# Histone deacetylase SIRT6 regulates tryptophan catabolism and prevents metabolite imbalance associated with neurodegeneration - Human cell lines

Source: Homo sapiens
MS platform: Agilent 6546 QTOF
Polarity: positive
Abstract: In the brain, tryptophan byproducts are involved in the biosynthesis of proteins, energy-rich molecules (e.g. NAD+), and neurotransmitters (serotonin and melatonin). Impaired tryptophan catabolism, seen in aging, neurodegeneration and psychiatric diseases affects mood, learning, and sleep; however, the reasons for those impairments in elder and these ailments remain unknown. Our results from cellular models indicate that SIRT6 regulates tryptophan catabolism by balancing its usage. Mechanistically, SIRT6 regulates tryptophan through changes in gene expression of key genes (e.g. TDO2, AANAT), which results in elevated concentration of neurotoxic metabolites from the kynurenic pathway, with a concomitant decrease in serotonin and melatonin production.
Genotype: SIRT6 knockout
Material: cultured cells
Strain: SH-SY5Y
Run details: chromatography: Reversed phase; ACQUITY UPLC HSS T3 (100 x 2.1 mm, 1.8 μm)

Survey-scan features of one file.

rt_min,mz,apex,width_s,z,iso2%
7.73,265.115,2.3e5,5,1,-
7.77,241.109,3.0e5,6,2,-
7.77,334.222,2.1e5,5,-,-
7.79,219.112,2.1e5,5,1,-
7.84,254.102,2.5e5,5,-,-
7.84,276.084,1.8e5,5,1,-
7.84,569.313,1.5e5,5,1,-
7.86,475.324,1.5e5,5,1,-
7.90,120.055,1.8e5,5,-,-
7.90,260.185,1.6e5,6,-,-
7.94,819.046,2.0e5,8,-,-
7.94,818.946,1.8e5,8,-,-
7.94,819.247,1.6e5,8,-,-
7.96,819.147,1.9e5,8,-,-
7.96,909.939,1.7e5,9,-,-
7.96,744.680,1.7e5,8,-,-
7.96,744.771,1.5e5,8,-,-
7.96,210.110,1.5e5,5,-,-
7.98,276.126,2.9e5,5,1,-
7.98,779.518,1.7e5,9,-,-
7.98,779.610,1.7e5,8,-,-
7.98,857.469,1.6e5,9,-,-
7.98,857.369,1.6e5,8,-,-
7.98,766.931,1.6e5,14,-,-
7.98,779.701,1.5e5,9,-,-
7.98,905.916,1.5e5,14,-,-
8.00,381.100,1.9e6,6,2,-
8.00,761.193,4.2e5,6,1,20
8.00,830.590,2.3e5,14,-,-
8.00,830.507,2.1e5,14,-,-
8.00,766.777,2.0e5,14,-,-
8.00,766.699,1.9e5,14,-,-
8.00,766.853,1.8e5,14,-,-
8.00,766.622,1.7e5,14,-,-
8.00,906.007,1.6e5,14,-,-
8.00,906.098,1.4e5,14,-,-
8.02,260.185,2.4e5,6,1,-
8.02,830.424,1.8e5,14,3,-
8.07,194.081,1.4e6,5,1,-
8.07,216.063,7.3e5,5,1,-
8.09,277.118,3.1e5,5,-,-
8.09,991.251,3.0e5,20,-,-
8.09,991.188,2.8e5,20,-,-
8.09,991.125,2.6e5,20,-,-
8.09,991.376,2.5e5,20,1,-
8.09,932.942,1.6e5,20,-,-
8.09,932.883,1.5e5,20,-,-
8.11,991.313,2.8e5,20,1,-
8.11,991.063,2.0e5,21,2,-
8.11,933.001,2.0e5,19,-,-
8.11,174.112,1.8e5,5,-,-
8.11,933.060,1.7e5,20,1,-
8.13,991.438,2.3e5,20,1,-
8.15,272.185,2.7e5,5,-,-
8.21,272.131,8.1e5,5,1,-
8.23,226.105,4.5e5,10,1,-
8.25,204.123,6.2e5,10,1,-
8.28,260.185,1.4e6,5,1,-
8.28,304.211,3.7e5,9,1,-
8.34,321.598,1.7e6,6,2,-
8.34,642.189,5.2e5,5,1,14
8.36,198.128,7.3e5,5,1,-
8.38,272.185,1.6e5,5,-,-
8.40,291.116,2.0e5,5,-,-
8.46,130.159,5.6e5,5,1,-
8.50,515.168,2.8e5,11,1,7
8.55,64.026,3.9e5,109,-,-
8.61,309.127,2.6e6,8,1,5
8.61,355.063,2.1e6,6,1,5
8.61,238.107,5.6e5,5,1,-
8.61,331.108,3.9e5,6,1,6
8.61,260.089,3.1e5,6,-,-
8.61,377.045,2.9e5,6,1,-
8.67,353.117,1.1e7,6,1,-
8.67,375.098,8.9e5,6,1,5
8.67,335.106,4.5e5,6,1,-
8.76,274.201,1.9e5,6,1,-
8.84,218.211,4.8e5,5,-,-
8.86,486.136,2.0e5,6,-,-
8.90,232.227,4.4e5,6,1,-
8.94,64.035,2.3e5,16,-,-
8.99,185.115,9.5e6,6,1,1
8.99,163.133,2.2e6,6,1,-
8.99,180.159,3.3e5,6,-,-
8.99,107.070,2.6e5,6,-,-
8.99,201.089,2.0e5,6,-,-
9.01,357.087,2.6e5,6,-,-
9.01,160.043,2.4e5,5,-,-
9.01,335.105,1.6e5,6,-,-
9.09,592.331,2.2e5,5,1,-
9.13,988.589,2.0e5,10,1,12
9.13,988.706,1.9e5,10,1,11
9.13,988.648,1.8e5,10,1,11
9.13,988.766,1.6e5,10,1,16
9.13,988.825,1.5e5,10,1,19
9.15,988.530,1.8e5,10,1,10
9.15,291.069,1.5e5,5,-,-
9.24,229.141,2.3e5,5,-,-
9.34,241.068,4.3e6,5,1,2
9.34,159.065,9.7e5,5,-,-
9.34,236.113,7.9e5,5,1,-
9.34,257.042,4.2e5,5,1,-
9.34,299.026,1.5e5,5,-,-
9.36,456.127,1.5e7,5,1,8
9.36,478.107,1.4e6,6,1,11
9.36,933.225,5.5e5,6,-,-
9.36,935.224,1.6e5,8,-,-
9.36,494.081,1.5e5,5,-,-
9.40,332.243,4.7e5,5,1,-
9.40,273.167,1.7e5,5,-,-
9.47,288.217,3.6e5,5,1,-
9.49,207.099,3.1e5,5,1,-
9.63,161.096,1.6e5,5,-,-
9.86,246.242,3.0e5,6,-,-
9.88,144.138,2.5e5,5,-,-
9.93,260.258,3.1e5,5,-,-
9.95,528.179,5.7e5,5,1,9
9.95,550.161,4.8e5,5,1,-
9.95,353.116,1.5e5,6,-,-
9.99,262.237,1.7e5,5,-,-
10.07,687.214,1.7e5,5,1,14
10.20,357.089,9.8e6,6,1,4
10.20,335.106,7.8e6,5,1,4
10.20,691.187,6.8e6,5,1,14
10.20,160.043,2.2e6,6,1,5
10.20,373.062,9.9e5,6,1,12
10.20,380.163,6.1e5,6,1,-
10.20,176.070,5.8e5,5,1,-
10.20,352.132,4.8e5,5,1,-
10.20,494.141,3.3e5,4,-,-
10.20,713.167,2.7e5,4,-,-
10.20,379.069,1.6e5,6,1,-
10.30,360.274,3.9e5,6,1,-
10.34,64.035,2.3e5,6,-,-
10.36,266.172,9.6e5,5,1,-
10.36,244.190,8.5e5,5,1,-
10.41,316.248,3.0e5,5,1,-
10.45,144.138,1.6e5,5,-,-
10.51,64.016,7.8e6,515,-,-
10.74,299.110,1.8e5,5,1,-
10.78,274.274,4.5e5,5,1,-
10.80,213.146,4.8e5,5,1,-
10.84,288.289,1.7e5,6,1,-
10.86,290.268,3.5e5,6,1,-
10.97,343.295,2.5e5,6,1,-
11.16,207.135,3.0e5,5,1,-
11.22,227.125,3.1e5,5,1,-
11.26,140.068,1.9e5,132,-,-
11.28,344.279,2.9e5,5,1,-
11.39,224.146,1.5e5,5,1,-
11.47,158.154,1.5e6,5,1,-
11.49,172.170,3.3e6,5,1,-
11.49,272.258,1.6e5,6,1,-
11.62,158.154,7.6e5,6,1,-
11.70,271.188,2.7e5,6,-,-
11.97,309.131,6.1e5,5,1,-
11.99,277.179,2.0e5,6,1,-
12.03,172.169,6.1e5,5,1,-
12.03,657.234,2.1e5,168,-,-
12.14,372.310,1.9e5,5,1,-
12.22,258.279,2.2e5,8,1,-
12.24,304.299,2.7e5,6,1,-
12.35,787.960,1.7e5,175,1,-
12.43,398.242,7.8e6,6,1,3
12.43,393.286,5.9e6,5,1,3
12.43,421.317,5.2e6,6,1,4
12.43,773.493,4.5e6,5,1,13
12.43,376.259,2.0e6,5,1,4
12.43,768.537,7.0e5,5,1,-
12.43,414.215,5.9e5,6,1,8
12.43,796.568,4.2e5,4,-,-
12.43,789.466,2.8e5,5,1,-
12.68,90.507,5.8e5,144,1,-
12.68,186.185,3.3e5,5,1,-
12.72,209.190,1.2e6,10,1,1
12.72,191.179,4.1e5,10,1,-
12.72,153.127,2.3e5,10,1,-
12.72,135.117,1.6e5,10,1,-
12.74,91.505,2.4e5,144,-,-
12.77,494.323,2.5e5,5,1,-
12.77,241.177,1.5e5,5,-,-
12.99,111.020,1.6e5,153,-,-
13.08,284.331,7.7e5,8,1,3
13.37,214.216,6.0e5,5,1,-
13.43,299.182,1.5e5,6,1,-
13.48,790.558,1.8e5,208,-,-
13.60,65.019,1.9e5,519,-,-
13.68,64.026,4.5e5,361,-,-
13.77,312.362,4.5e5,9,1,3
13.79,370.201,2.2e5,5,1,-
13.79,347.125,2.0e5,5,-,-
13.91,313.234,2.0e5,13,1,-
14.04,266.211,1.5e5,14,1,-
14.06,243.135,2.1e5,13,1,-
14.10,105.042,2.1e5,385,-,-
14.14,140.068,4.0e5,101,1,-
14.35,401.286,2.0e5,6,1,-
14.39,269.208,1.5e5,6,1,-
14.52,219.174,1.6e5,5,-,-
14.56,281.172,1.6e6,5,1,-
